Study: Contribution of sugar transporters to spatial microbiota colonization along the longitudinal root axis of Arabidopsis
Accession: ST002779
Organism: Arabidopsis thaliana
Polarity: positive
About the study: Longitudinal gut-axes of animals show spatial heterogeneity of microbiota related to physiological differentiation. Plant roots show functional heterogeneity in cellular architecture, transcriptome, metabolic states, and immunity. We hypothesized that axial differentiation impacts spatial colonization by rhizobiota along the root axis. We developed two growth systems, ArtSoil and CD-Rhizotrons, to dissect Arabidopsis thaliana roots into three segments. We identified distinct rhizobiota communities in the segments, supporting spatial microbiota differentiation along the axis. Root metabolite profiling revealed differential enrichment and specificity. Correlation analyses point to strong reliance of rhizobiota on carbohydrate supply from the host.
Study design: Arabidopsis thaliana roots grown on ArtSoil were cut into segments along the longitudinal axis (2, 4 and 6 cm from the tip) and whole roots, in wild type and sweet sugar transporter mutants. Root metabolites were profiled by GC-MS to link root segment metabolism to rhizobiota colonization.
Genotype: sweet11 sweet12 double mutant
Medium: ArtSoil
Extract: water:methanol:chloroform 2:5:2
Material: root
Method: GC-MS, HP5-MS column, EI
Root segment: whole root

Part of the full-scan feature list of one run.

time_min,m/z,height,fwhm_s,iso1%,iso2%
14.91,103.1,5.2e4,2,11,11
14.91,129.1,2.6e4,3,-,-
14.91,157.0,2.5e4,2,19,17
14.91,217.1,6.1e4,3,-,-
14.95,218.1,2.2e5,2,19,9
14.95,280.1,2.7e4,2,29,12
15.07,374.1,9.4e4,2,34,16
15.09,332.1,1.2e5,2,35,17
15.09,73.1,1.0e5,3,11,-
15.09,205.1,4.1e4,2,20,-
15.09,117.0,3.0e4,2,14,8
15.13,281.0,2.5e4,2,31,20
15.33,73.1,9.9e4,2,11,-
15.33,217.1,7.2e4,2,25,13
15.34,204.1,2.5e5,2,21,9
15.34,191.1,1.3e5,2,18,10
15.55,73.1,1.2e5,3,-,-
15.55,292.1,1.0e5,2,31,15
15.55,217.1,7.4e4,2,24,15
15.55,319.2,6.7e4,2,31,20
15.55,205.1,5.8e4,2,21,-
15.55,333.1,3.8e4,2,34,16
15.55,103.0,2.7e4,3,13,-
15.55,305.1,4.9e4,2,30,-
15.60,140.0,3.7e4,2,13,-
15.63,117.0,6.3e5,2,10,4
15.63,73.1,3.8e5,2,11,-
15.63,132.0,3.5e5,2,-,-
15.63,75.0,2.6e5,2,8,7
15.63,129.0,2.6e5,2,14,-
15.63,145.1,2.2e5,2,15,-
15.63,131.0,1.0e5,2,-,-
15.63,201.1,7.6e4,2,19,9
15.63,133.0,7.5e4,2,-,-
15.63,285.2,4.9e4,2,24,7
15.63,69.1,4.8e4,2,-,-
15.63,116.0,3.5e4,2,-,-
15.63,83.1,3.0e4,2,-,-
15.63,187.1,2.9e4,2,-,-
15.63,95.1,2.8e4,2,-,-
15.63,185.1,2.7e4,2,16,-
15.63,97.1,2.7e4,2,-,-
15.63,159.1,2.7e4,2,16,8
15.63,143.0,2.5e4,2,-,-
15.64,313.2,8.6e5,2,25,7
15.64,328.3,8.1e4,2,26,7
15.64,269.2,4.6e4,2,27,-
15.64,243.1,3.2e4,2,23,16
15.64,81.1,2.5e4,2,-,-
15.64,361.2,5.2e4,2,35,15
15.70,282.2,2.6e4,1,24,8
15.94,259.1,1.7e5,2,21,11
15.94,189.1,8.6e4,2,19,-
15.94,100.0,3.9e4,3,-,-
15.94,359.1,3.2e4,2,32,-
15.94,374.2,2.6e4,2,32,20
16.00,258.1,2.5e5,2,-,-
16.00,159.0,8.9e4,2,16,-
16.00,243.1,7.4e4,2,22,-
16.05,218.1,1.1e5,5,-,-
16.05,308.1,3.5e4,2,-,-
16.09,322.1,6.8e4,5,32,-
16.09,307.1,4.1e4,5,-,-
16.09,262.1,2.8e4,5,-,-
16.09,205.1,1.2e5,5,-,-
16.09,207.1,4.4e4,5,18,13
16.09,103.1,9.0e4,5,11,6
16.09,319.1,8.1e4,5,31,23
16.10,217.1,3.8e5,5,-,-
16.10,147.1,2.4e5,12,17,12
16.10,219.1,4.3e4,6,-,-
16.10,117.0,3.5e4,5,-,-
16.10,133.0,3.1e4,5,-,-
16.10,206.1,2.8e4,4,-,-
16.10,305.1,2.7e4,4,-,-
16.10,331.1,2.6e4,3,-,-
16.10,73.1,3.3e5,5,9,-
16.10,129.0,6.3e4,4,-,-
16.10,191.1,4.2e4,3,20,11
16.11,361.2,2.8e5,2,32,20
16.11,204.1,1.3e5,2,-,-
16.11,169.0,5.8e4,2,15,-
16.11,271.1,5.4e4,2,24,-
16.11,243.1,4.8e4,2,24,-
16.24,217.1,3.6e5,2,21,9
16.24,147.1,2.4e5,3,16,10
16.24,73.1,2.0e5,2,9,-
16.24,191.1,1.8e5,2,18,8
16.24,319.1,8.8e4,2,-,-
16.24,320.1,4.0e4,2,35,10
16.24,129.0,4.0e4,2,-,-
16.24,133.0,3.7e4,2,-,-
16.24,103.0,3.1e4,2,12,-
16.24,305.1,3.8e5,2,29,15
16.24,318.1,2.0e5,2,-,-
16.24,265.1,8.5e4,2,27,16
16.24,204.1,7.5e4,2,-,-
16.24,432.2,3.9e4,2,-,-
16.24,433.2,3.5e4,2,46,19
16.24,221.1,3.4e4,3,25,14
